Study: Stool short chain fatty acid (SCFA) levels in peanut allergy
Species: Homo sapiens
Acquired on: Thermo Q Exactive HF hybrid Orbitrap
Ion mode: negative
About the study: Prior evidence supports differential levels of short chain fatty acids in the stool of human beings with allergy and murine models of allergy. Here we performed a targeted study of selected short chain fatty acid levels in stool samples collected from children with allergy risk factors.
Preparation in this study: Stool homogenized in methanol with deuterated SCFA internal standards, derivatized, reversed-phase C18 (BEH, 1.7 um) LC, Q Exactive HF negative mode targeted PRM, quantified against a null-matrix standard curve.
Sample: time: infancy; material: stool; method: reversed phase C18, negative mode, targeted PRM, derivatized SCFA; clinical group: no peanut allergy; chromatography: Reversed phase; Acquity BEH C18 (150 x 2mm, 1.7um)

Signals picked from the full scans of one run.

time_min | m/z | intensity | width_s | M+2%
7.07 | 293.1007 | 3.1e4 | 7 | -
7.07 | 162.0494 | 2.6e4 | 4 | -
7.07 | 254.0791 | 2.3e4 | 4 | -
7.07 | 188.0655 | 2.2e4 | 6 | -
7.08 | 182.9211 | 4.3e4 | 3 | -
7.08 | 250.0780 | 4.3e4 | 3 | -
7.08 | 339.9661 | 4.0e4 | 4 | -
7.08 | 347.9981 | 3.3e4 | 5 | -
7.08 | 245.1303 | 3.2e4 | 5 | -
7.08 | 354.0325 | 2.8e4 | 5 | -
7.08 | 241.0104 | 2.2e4 | 8 | -
7.08 | 153.0512 | 1.8e4 | 3 | -
7.08 | 215.0679 | 4.4e4 | 3 | -
7.08 | 229.0496 | 4.3e4 | 4 | -
7.08 | 219.0520 | 3.7e4 | 6 | -
7.08 | 320.0238 | 3.5e4 | 5 | -
7.08 | 170.0976 | 3.4e4 | 5 | -
7.08 | 287.0900 | 3.3e4 | 3 | -
7.08 | 227.0785 | 3.1e4 | 8 | -
7.08 | 186.0515 | 2.7e4 | 2 | -
7.08 | 222.0628 | 2.7e4 | 2 | -
7.08 | 275.1265 | 2.5e4 | 4 | -
7.08 | 280.0953 | 2.5e4 | 3 | -
7.08 | 280.1053 | 2.5e4 | 2 | -
7.08 | 286.0948 | 2.4e4 | 4 | -
7.08 | 210.0520 | 2.2e4 | 2 | -
7.08 | 241.0498 | 2.2e4 | 2 | -
7.08 | 171.0404 | 2.1e4 | 2 | -
7.08 | 184.9181 | 2.1e4 | 6 | -
7.08 | 179.0455 | 2.0e4 | 4 | -
7.08 | 160.8919 | 1.9e4 | 5 | -
7.08 | 231.0465 | 1.5e4 | 3 | -
7.09 | 297.1108 | 3.1e4 | 5 | -
7.09 | 261.0994 | 2.6e4 | 7 | -
7.09 | 187.0732 | 2.4e4 | 1 | -
7.09 | 187.0386 | 2.1e4 | 10 | -
7.09 | 302.1157 | 1.9e4 | 4 | -
7.09 | 249.0993 | 4.8e4 | 7 | -
7.09 | 238.0733 | 4.4e4 | 4 | -
7.09 | 286.1059 | 3.6e4 | 3 | -
7.09 | 252.0891 | 3.6e4 | 6 | -
7.09 | 287.1264 | 3.5e4 | 3 | -
7.09 | 272.1156 | 3.4e4 | 4 | -
7.09 | 220.0722 | 3.0e4 | 6 | -
7.09 | 204.0525 | 2.9e4 | 4 | -
7.09 | 310.1061 | 2.8e4 | 6 | -
7.09 | 243.0886 | 2.8e4 | 8 | -
7.09 | 326.1374 | 2.6e4 | 6 | -
7.09 | 178.0252 | 2.2e4 | 3 | -
7.09 | 321.1220 | 1.9e4 | 10 | -
7.09 | 292.8725 | 1.9e4 | 12 | -
7.10 | 188.0227 | 3.7e4 | 8 | -
7.10 | 190.0384 | 3.2e4 | 5 | -
7.10 | 244.9854 | 3.1e4 | 42 | -
7.10 | 226.9945 | 2.1e4 | 10 | -
7.10 | 171.9570 | 2.0e4 | 3 | -
7.10 | 211.0913 | 1.5e4 | 4 | -
7.10 | 199.8990 | 2.4e4 | 5 | -
7.10 | 274.1061 | 2.2e4 | 8 | -
7.10 | 248.8998 | 1.8e4 | 4 | -
7.10 | 186.0434 | 1.7e4 | 3 | -
7.11 | 194.0929 | 4.7e4 | 6 | -
7.11 | 182.9209 | 4.2e4 | 3 | -
7.11 | 306.0499 | 2.9e4 | 2 | -
7.11 | 458.1617 | 2.6e4 | 4 | -
7.11 | 163.8965 | 1.9e4 | 2 | -
7.11 | 170.8700 | 1.7e4 | 2 | -
7.11 | 154.9273 | 1.7e4 | 5 | -
7.11 | 306.0403 | 2.7e4 | 2 | -
7.11 | 320.8865 | 2.1e4 | 12 | -
7.11 | 189.9233 | 1.9e4 | 2 | -
7.12 | 294.1112 | 5.1e4 | 2 | -
7.12 | 256.0952 | 5.0e4 | 3 | -
7.12 | 224.0939 | 4.9e4 | 2 | -
7.12 | 260.0791 | 4.8e4 | 1 | -
7.12 | 247.0836 | 4.7e4 | 1 | -
7.12 | 224.0673 | 4.1e4 | 1 | -
7.12 | 162.0413 | 3.8e4 | 6 | -
7.12 | 292.1055 | 3.6e4 | 3 | -
7.12 | 269.0796 | 3.6e4 | 2 | -
7.12 | 254.1048 | 3.6e4 | 1 | -
7.12 | 201.0413 | 3.6e4 | 6 | -
7.12 | 174.0299 | 3.4e4 | 7 | -
7.12 | 325.1172 | 3.3e4 | 9 | -
7.12 | 198.0515 | 3.2e4 | 4 | -
7.12 | 254.0787 | 2.8e4 | 4 | -
7.12 | 187.0725 | 2.7e4 | 5 | -
7.12 | 166.0250 | 2.7e4 | 6 | -
7.12 | 199.0389 | 2.6e4 | 10 | -
7.12 | 252.1103 | 2.5e4 | 3 | -
7.12 | 218.3208 | 2.4e4 | 2 | -
7.12 | 161.0348 | 2.3e4 | 13 | -
7.12 | 249.1105 | 2.3e4 | 2 | -
7.12 | 153.0502 | 2.1e4 | 2 | -
7.12 | 174.0247 | 2.1e4 | 17 | -
7.12 | 180.0602 | 1.8e4 | 2 | -
7.12 | 174.0414 | 4.8e4 | 1 | -
7.12 | 274.0949 | 4.7e4 | 1 | -
7.12 | 155.0565 | 4.6e4 | 3 | -
7.12 | 223.0734 | 4.3e4 | 2 | -
7.12 | 270.1111 | 4.2e4 | 2 | -
7.12 | 276.1104 | 4.2e4 | 1 | -
7.12 | 296.1266 | 4.0e4 | 2 | -
7.12 | 264.1104 | 3.8e4 | 2 | -
7.12 | 260.1155 | 3.6e4 | 3 | -
7.12 | 352.9955 | 3.5e4 | 4 | -
7.12 | 192.0521 | 3.5e4 | 3 | -
7.12 | 181.0512 | 3.3e4 | 2 | -
7.12 | 203.0763 | 3.2e4 | 3 | -
7.12 | 281.1158 | 3.2e4 | 3 | -
7.12 | 245.1156 | 3.1e4 | 9 | -
7.12 | 234.0631 | 3.0e4 | 9 | -
7.12 | 259.0012 | 2.9e4 | 38 | -
7.12 | 169.0723 | 2.8e4 | 11 | -
7.12 | 165.0298 | 2.3e4 | 3 | -
7.12 | 288.9368 | 2.3e4 | 2 | -
7.12 | 223.7290 | 2.2e4 | 1 | -
7.12 | 175.0264 | 2.0e4 | 2 | -
7.12 | 163.0265 | 1.7e4 | 4 | -
7.12 | 420.9832 | 2.7e4 | 6 | -
7.12 | 277.0682 | 2.3e4 | 3 | -
7.12 | 232.9444 | 1.5e4 | 2 | -
7.13 | 213.1604 | 4.7e4 | 4 | -
7.13 | 307.9978 | 2.4e4 | 3 | -
7.13 | 306.9615 | 2.1e4 | 2 | -
7.13 | 304.9636 | 3.2e4 | 6 | -
7.13 | 332.9379 | 2.6e4 | 2 | -
7.14 | 187.9413 | 2.3e4 | 49 | -
7.14 | 227.9666 | 1.8e4 | 11 | -
7.14 | 154.8976 | 1.4e4 | 3 | -
7.14 | 207.0521 | 4.3e4 | 2 | -
7.14 | 202.0619 | 3.4e4 | 7 | -
7.14 | 303.1213 | 3.4e4 | 2 | -
7.14 | 225.0626 | 3.2e4 | 2 | -
7.14 | 179.0455 | 2.9e4 | 2 | -
7.14 | 267.1103 | 2.2e4 | 3 | -
7.14 | 246.0632 | 2.1e4 | 5 | -
7.14 | 195.0599 | 1.7e4 | 5 | -
7.14 | 199.9209 | 1.5e4 | 2 | -
7.15 | 215.0570 | 5.1e4 | 2 | -
7.15 | 195.0519 | 5.0e4 | 6 | -
7.15 | 247.0948 | 4.9e4 | 2 | -
7.15 | 277.1056 | 4.8e4 | 1 | -
7.15 | 261.1106 | 4.8e4 | 1 | -
7.15 | 227.0682 | 4.7e4 | 2 | -
7.15 | 188.0460 | 4.7e4 | 2 | -
7.15 | 257.0792 | 4.7e4 | 1 | -
7.15 | 161.0115 | 4.6e4 | 3 | -
7.15 | 283.0950 | 4.6e4 | 1 | -
7.15 | 229.0730 | 4.4e4 | 2 | -
7.15 | 221.1041 | 4.4e4 | 3 | -
7.15 | 301.1057 | 4.4e4 | 3 | -
7.15 | 275.0900 | 4.4e4 | 3 | -
7.15 | 260.0791 | 4.4e4 | 2 | -
7.15 | 270.0999 | 4.3e4 | 4 | -
7.15 | 298.1058 | 4.3e4 | 2 | -
7.15 | 300.1216 | 4.2e4 | 3 | -
7.15 | 324.1216 | 4.0e4 | 2 | -
7.15 | 226.0833 | 3.9e4 | 2 | -
7.15 | 220.0723 | 3.7e4 | 1 | -
7.15 | 256.0951 | 3.7e4 | 3 | -
7.15 | 316.1163 | 3.6e4 | 1 | -
7.15 | 238.0944 | 3.6e4 | 2 | -
7.15 | 280.1053 | 3.5e4 | 3 | -
7.15 | 291.1213 | 3.5e4 | 2 | -
7.15 | 263.0899 | 3.5e4 | 8 | -
7.15 | 315.1215 | 3.4e4 | 5 | -
7.15 | 287.1264 | 3.4e4 | 2 | -
7.15 | 266.0897 | 3.3e4 | 7 | -
7.15 | 299.1264 | 3.3e4 | 3 | -
7.15 | 239.0685 | 3.1e4 | 4 | -
7.15 | 286.0948 | 3.0e4 | 1 | -
7.15 | 328.1165 | 3.0e4 | 1 | -
7.15 | 243.0886 | 2.9e4 | 1 | -
7.15 | 181.0612 | 2.8e4 | 1 | -
7.15 | 185.0560 | 2.8e4 | 4 | -
7.15 | 305.1006 | 2.8e4 | 14 | -
7.15 | 319.1162 | 2.7e4 | 4 | -
7.15 | 272.1156 | 2.7e4 | 1 | -
7.15 | 195.0672 | 2.7e4 | 8 | -
7.15 | 313.1058 | 2.6e4 | 4 | -
7.15 | 314.1009 | 2.6e4 | 2 | -
7.15 | 186.0514 | 2.6e4 | 2 | -
7.15 | 197.0577 | 2.6e4 | 3 | -
7.15 | 197.0464 | 2.6e4 | 2 | -
7.15 | 308.1268 | 2.5e4 | 3 | -
7.15 | 284.0903 | 2.5e4 | 5 | -
7.15 | 290.0898 | 2.4e4 | 6 | -
7.15 | 210.0517 | 2.3e4 | 14 | -
7.15 | 161.0547 | 2.3e4 | 6 | -
7.15 | 254.0898 | 2.3e4 | 6 | -
7.15 | 209.1040 | 2.2e4 | 9 | -
7.15 | 294.1212 | 2.2e4 | 5 | -
7.15 | 187.0732 | 2.2e4 | 3 | -
7.15 | 249.0893 | 2.2e4 | 5 | -
7.15 | 297.1218 | 2.1e4 | 3 | -
7.15 | 158.0563 | 2.0e4 | 8 | -
7.15 | 226.0498 | 2.0e4 | 7 | -
7.15 | 183.0881 | 2.0e4 | 3 | -
7.15 | 171.0403 | 1.9e4 | 1 | -
7.15 | 281.0794 | 1.9e4 | 2 | -
7.15 | 175.0256 | 1.8e4 | 9 | -
7.15 | 240.0738 | 1.7e4 | 3 | -
7.15 | 275.1265 | 1.7e4 | 21 | -
7.15 | 216.0125 | 1.1e4 | 2 | -
7.16 | 306.9193 | 1.6e4 | 11 | -
7.16 | 226.9946 | 1.3e4 | 2 | -
7.17 | 173.0655 | 1.6e4 | 3 | -
7.17 | 172.9406 | 1.3e4 | 3 | -
7.17 | 384.9359 | 1.2e4 | 2 | -
7.18 | 326.1374 | 2.0e4 | 12 | -
7.18 | 182.8961 | 1.9e4 | 29 | -
7.18 | 300.9024 | 1.9e4 | 50 | -
7.18 | 179.0648 | 1.6e4 | 5 | -
7.18 | 217.0919 | 1.5e4 | 2 | -
7.18 | 249.1106 | 1.3e4 | 1 | -
7.18 | 212.9826 | 1.1e4 | 1 | -
7.18 | 186.0436 | 1.5e4 | 6 | -
7.18 | 246.9421 | 1.5e4 | 6 | -
7.18 | 170.8701 | 1.4e4 | 3 | -
7.19 | 199.9208 | 1.5e4 | 2 | -
7.19 | 265.8512 | 1.3e4 | 2 | -
7.19 | 154.9228 | 1.2e4 | 2 | -
7.20 | 174.9144 | 1.2e4 | 1 | -
7.20 | 163.8966 | 1.4e4 | 3 | -
7.21 | 269.0895 | 1.4e4 | 3 | -
7.21 | 325.1845 | 1.8e4 | 5 | -
7.22 | 227.0937 | 1.7e4 | 5 | -
7.22 | 245.1044 | 1.4e4 | 2 | -
7.22 | 191.9306 | 1.2e4 | 3 | -
7.22 | 180.0601 | 1.2e4 | 2 | -
7.22 | 187.0729 | 2.3e4 | 6 | -
7.22 | 261.0994 | 1.9e4 | 2 | -
7.22 | 342.1323 | 1.7e4 | 7 | -
7.22 | 197.0464 | 1.6e4 | 2 | -
7.22 | 236.1152 | 1.6e4 | 1 | -
7.22 | 228.0990 | 1.4e4 | 2 | -
7.22 | 226.9274 | 1.4e4 | 7 | -
7.22 | 259.0839 | 1.4e4 | 2 | -
7.22 | 272.0903 | 2.0e4 | 6 | -
7.22 | 264.0740 | 1.9e4 | 8 | -
7.22 | 314.1375 | 1.8e4 | 9 | -
7.22 | 171.0403 | 1.6e4 | 2 | -
7.22 | 174.0247 | 1.6e4 | 4 | -
7.22 | 184.0511 | 1.6e4 | 2 | -
7.22 | 217.0919 | 1.5e4 | 2 | -
7.22 | 229.9371 | 1.5e4 | 7 | -
7.22 | 163.0254 | 1.4e4 | 2 | -
7.22 | 243.9469 | 1.4e4 | 9 | -
7.22 | 293.1006 | 1.3e4 | 2 | -
7.22 | 226.9946 | 1.2e4 | 6 | -
7.22 | 206.0932 | 1.2e4 | 2 | -
7.22 | 253.1209 | 1.1e4 | 2 | -
7.23 | 186.0515 | 2.1e4 | 14 | -
7.23 | 226.1097 | 1.5e4 | 7 | -
7.23 | 268.0843 | 1.5e4 | 4 | -
7.23 | 215.0765 | 1.3e4 | 4 | -
7.23 | 174.9962 | 1.1e4 | 2 | -
7.24 | 255.8222 | 4.4e4 | 5 | -
7.24 | 257.8193 | 3.9e4 | 8 | -
7.24 | 169.8328 | 2.9e4 | 4 | -
7.24 | 163.8966 | 1.9e4 | 12 | -
7.24 | 265.8901 | 1.5e4 | 18 | -
7.24 | 252.9035 | 1.1e4 | 3 | -
7.25 | 232.9444 | 1.4e4 | 5 | -
7.25 | 199.9209 | 1.2e4 | 5 | -
7.25 | 163.9405 | 1.1e4 | 3 | -
7.25 | 209.9265 | 1.0e4 | 2 | -
7.25 | 319.0799 | 1.9e4 | 6 | -
7.25 | 297.1219 | 1.9e4 | 5 | -
7.25 | 313.1171 | 1.9e4 | 3 | -
7.25 | 172.0720 | 1.8e4 | 5 | -
7.25 | 194.0760 | 1.8e4 | 8 | -
7.25 | 233.0871 | 1.6e4 | 2 | -
7.25 | 235.0738 | 1.6e4 | 2 | -
7.25 | 202.1094 | 1.5e4 | 3 | -
7.25 | 151.0253 | 1.4e4 | 3 | -
7.26 | 174.9141 | 1.2e4 | 2 | -
7.26 | 170.8701 | 1.5e4 | 5 | -
7.26 | 264.9346 | 1.0e4 | 2 | -
7.27 | 275.9063 | 1.6e4 | 14 | -
7.27 | 289.9369 | 1.6e4 | 45 | -
7.27 | 291.8839 | 9.9e3 | 3 | -
7.27 | 163.0259 | 1.3e4 | 2 | -
7.27 | 165.0185 | 1.2e4 | 2 | -
7.27 | 307.1063 | 1.1e4 | 1 | -
7.28 | 228.9939 | 1.5e4 | 4 | -
7.28 | 156.8946 | 1.1e4 | 2 | -
7.28 | 291.0075 | 1.4e4 | 7 | -
7.28 | 322.8871 | 1.1e4 | 4 | -
7.29 | 221.9026 | 3.0e4 | 60 | -
7.29 | 182.8994 | 1.4e4 | 2 | -
7.29 | 307.8563 | 1.4e4 | 9 | -
7.29 | 205.9660 | 1.4e4 | 4 | -
7.29 | 353.8963 | 2.3e4 | 61 | -
7.29 | 248.8871 | 1.4e4 | 7 | -
7.29 | 164.8353 | 1.2e4 | 5 | -
7.29 | 216.8298 | 1.1e4 | 2 | -
7.30 | 247.9237 | 1.5e4 | 5 | -
7.30 | 174.9965 | 1.1e4 | 3 | -
7.30 | 162.8926 | 1.1e4 | 1 | -
7.30 | 154.9228 | 1.4e4 | 6 | -
7.30 | 292.8726 | 1.3e4 | 1 | -
7.30 | 159.9810 | 1.7e4 | 18 | -
7.30 | 189.9233 | 1.1e4 | 2 | -
7.30 | 241.0104 | 9.9e3 | 4 | -
7.31 | 220.1467 | 1.6e4 | 7 | -
7.31 | 216.0129 | 1.3e4 | 10 | -
7.31 | 151.0697 | 2.1e4 | 11 | -
7.31 | 167.0648 | 1.9e4 | 3 | -
7.31 | 319.1163 | 1.8e4 | 12 | -
7.31 | 174.0247 | 1.7e4 | 6 | -
7.31 | 337.1172 | 1.6e4 | 2 | -
7.31 | 245.1044 | 1.5e4 | 4 | -
7.31 | 214.1096 | 1.5e4 | 2 | -
7.31 | 251.1151 | 1.5e4 | 3 | -
7.31 | 217.0920 | 1.5e4 | 3 | -
7.31 | 271.1316 | 1.5e4 | 5 | -
7.31 | 306.1213 | 1.5e4 | 7 | -
7.31 | 251.9952 | 1.3e4 | 4 | -
7.31 | 263.0789 | 1.2e4 | 3 | -
7.32 | 301.1057 | 2.9e4 | 5 | -
7.32 | 233.1044 | 2.6e4 | 4 | -
7.32 | 243.0887 | 2.5e4 | 12 | -
7.32 | 208.0627 | 2.2e4 | 9 | -
7.32 | 246.0633 | 2.0e4 | 10 | -
7.32 | 351.1325 | 2.0e4 | 4 | -
7.32 | 321.1220 | 1.9e4 | 8 | -
7.32 | 244.1204 | 1.9e4 | 5 | -
7.32 | 206.0760 | 1.8e4 | 4 | -
7.32 | 299.0901 | 1.8e4 | 4 | -
7.32 | 306.1112 | 1.7e4 | 14 | -
7.32 | 279.1105 | 1.7e4 | 4 | -
7.32 | 228.0989 | 1.7e4 | 9 | -
7.32 | 314.1376 | 1.7e4 | 6 | -
7.32 | 161.0560 | 1.6e4 | 8 | -
7.32 | 272.0794 | 1.5e4 | 2 | -
7.32 | 170.0716 | 1.5e4 | 3 | -
7.32 | 297.1219 | 1.5e4 | 7 | -
7.32 | 171.9571 | 1.5e4 | 9 | -
7.32 | 206.0931 | 1.4e4 | 3 | -
7.32 | 184.0511 | 1.4e4 | 4 | -
7.32 | 186.0436 | 1.3e4 | 5 | -
7.32 | 213.0629 | 1.3e4 | 2 | -
7.32 | 179.0648 | 1.3e4 | 7 | -
7.32 | 187.0730 | 2.2e4 | 6 | -
7.32 | 161.0545 | 2.0e4 | 14 | -
7.32 | 225.0781 | 1.9e4 | 4 | -
7.32 | 191.9307 | 1.8e4 | 9 | -
7.32 | 292.0956 | 1.8e4 | 2 | -
7.32 | 162.0495 | 1.8e4 | 2 | -
7.32 | 180.0520 | 1.5e4 | 1 | -
7.32 | 221.0790 | 1.4e4 | 5 | -
7.32 | 346.1273 | 1.4e4 | 2 | -
7.32 | 268.0844 | 1.3e4 | 4 | -
7.32 | 228.0524 | 1.3e4 | 4 | -
7.33 | 226.9274 | 1.2e4 | 5 | -
7.34 | 241.8920 | 1.5e4 | 27 | -
7.34 | 170.8701 | 1.3e4 | 5 | -
7.34 | 226.9946 | 1.2e4 | 6 | -
7.34 | 232.9444 | 1.1e4 | 6 | -
7.34 | 164.8354 | 1.1e4 | 5 | -
7.35 | 187.0387 | 1.6e4 | 4 | -
7.35 | 156.0770 | 1.6e4 | 5 | -
7.35 | 323.1377 | 1.5e4 | 14 | -
7.35 | 249.0895 | 1.7e4 | 7 | -
7.35 | 249.1106 | 1.6e4 | 4 | -
7.35 | 278.1261 | 1.2e4 | 2 | -
7.36 | 229.9371 | 1.5e4 | 10 | -
7.36 | 197.0578 | 1.4e4 | 4 | -
7.36 | 205.0840 | 2.1e4 | 9 | -
7.36 | 278.1162 | 1.8e4 | 9 | -
7.36 | 283.1059 | 1.6e4 | 14 | -
7.36 | 205.1092 | 1.6e4 | 4 | -
7.36 | 307.1164 | 1.5e4 | 3 | -
7.36 | 202.1094 | 1.5e4 | 5 | -
7.36 | 241.0500 | 1.5e4 | 7 | -
7.36 | 254.1161 | 1.5e4 | 3 | -
7.36 | 294.1212 | 1.4e4 | 7 | -
7.36 | 294.8704 | 1.4e4 | 8 | -
7.36 | 173.0655 | 1.4e4 | 4 | -
7.36 | 313.1170 | 1.4e4 | 6 | -
7.36 | 156.0308 | 1.4e4 | 2 | -
7.36 | 327.1327 | 1.3e4 | 3 | -
7.36 | 172.0720 | 1.3e4 | 3 | -
7.36 | 159.0557 | 1.3e4 | 2 | -
7.36 | 154.0402 | 1.2e4 | 2 | -
7.37 | 187.0729 | 1.9e4 | 4 | -
7.37 | 272.0794 | 1.4e4 | 1 | -
7.37 | 195.0600 | 1.1e4 | 2 | -
7.37 | 165.0186 | 1.1e4 | 2 | -
7.37 | 199.0469 | 1.0e4 | 3 | -
7.37 | 172.9407 | 1.0e4 | 5 | -
7.37 | 307.8563 | 1.7e4 | 9 | -
7.37 | 209.9351 | 1.3e4 | 6 | -
7.37 | 168.9887 | 1.2e4 | 2 | -
7.37 | 209.9266 | 1.1e4 | 4 | -
7.37 | 261.8512 | 1.8e4 | 22 | -
7.37 | 174.9145 | 1.1e4 | 2 | -
7.38 | 266.8828 | 1.1e4 | 5 | -
